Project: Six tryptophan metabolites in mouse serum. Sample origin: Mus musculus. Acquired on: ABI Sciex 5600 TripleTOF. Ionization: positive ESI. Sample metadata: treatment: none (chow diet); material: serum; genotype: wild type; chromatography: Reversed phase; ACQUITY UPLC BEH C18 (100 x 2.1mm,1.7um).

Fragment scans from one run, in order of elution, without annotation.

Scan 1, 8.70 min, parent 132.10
132.1018 (20);
113.9690 (15);
90.9764 (3);
90.9404 (21);
90.9020 (98);
89.9392 (36);
73.9367 (61);
72.9363 (100);
71.9295 (40);
62.9307 (40);
56.9365 (13);
55.9317 (8)

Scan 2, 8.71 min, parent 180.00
139.0029 (33);
138.9663 (100)

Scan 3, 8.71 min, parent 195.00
177.0788 (19);
163.0760 (100);
136.0522 (11);
135.0498 (11);
105.0763 (10);
105.0459 (10);
91.0538 (18);
79.0515 (13);
77.0420 (8);
65.0376 (8)

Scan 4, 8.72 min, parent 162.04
133.8998 (3);
116.0683 (50);
98.9624 (11);
73.0286 (100);
70.0615 (18)

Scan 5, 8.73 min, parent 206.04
160.0952 (100);
69.0700 (13)

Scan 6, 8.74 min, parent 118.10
100.9462 (5);
89.9410 (24);
76.9299 (3);
72.9373 (75);
72.0806 (4);
71.9290 (23);
59.9299 (8);
59.0731 (23);
58.0648 (100);
56.9429 (6);
55.9332 (32)

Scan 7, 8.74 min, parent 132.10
113.9599 (16);
103.9565 (19);
102.9558 (8);
90.9393 (15);
90.9012 (100);
89.9390 (31);
73.9376 (63);
72.9349 (80);
71.9295 (23);
62.9284 (35);
56.9402 (3);
55.9375 (6)

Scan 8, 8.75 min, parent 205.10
163.9636 (38);
149.0205 (100);
130.9218 (34);
117.0684 (32)

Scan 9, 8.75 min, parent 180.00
55.9353 (100)

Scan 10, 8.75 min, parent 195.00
177.0901 (42);
167.0735 (13);
163.0737 (100);
135.1192 (55);
121.0630 (34);
93.0736 (15);
91.0578 (20)

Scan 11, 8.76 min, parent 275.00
193.1557 (100)

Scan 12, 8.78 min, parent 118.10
89.9391 (26);
76.9338 (3);
72.9372 (52);
71.9296 (18);
59.9291 (3);
59.0731 (24);
58.0653 (100);
55.9343 (16)
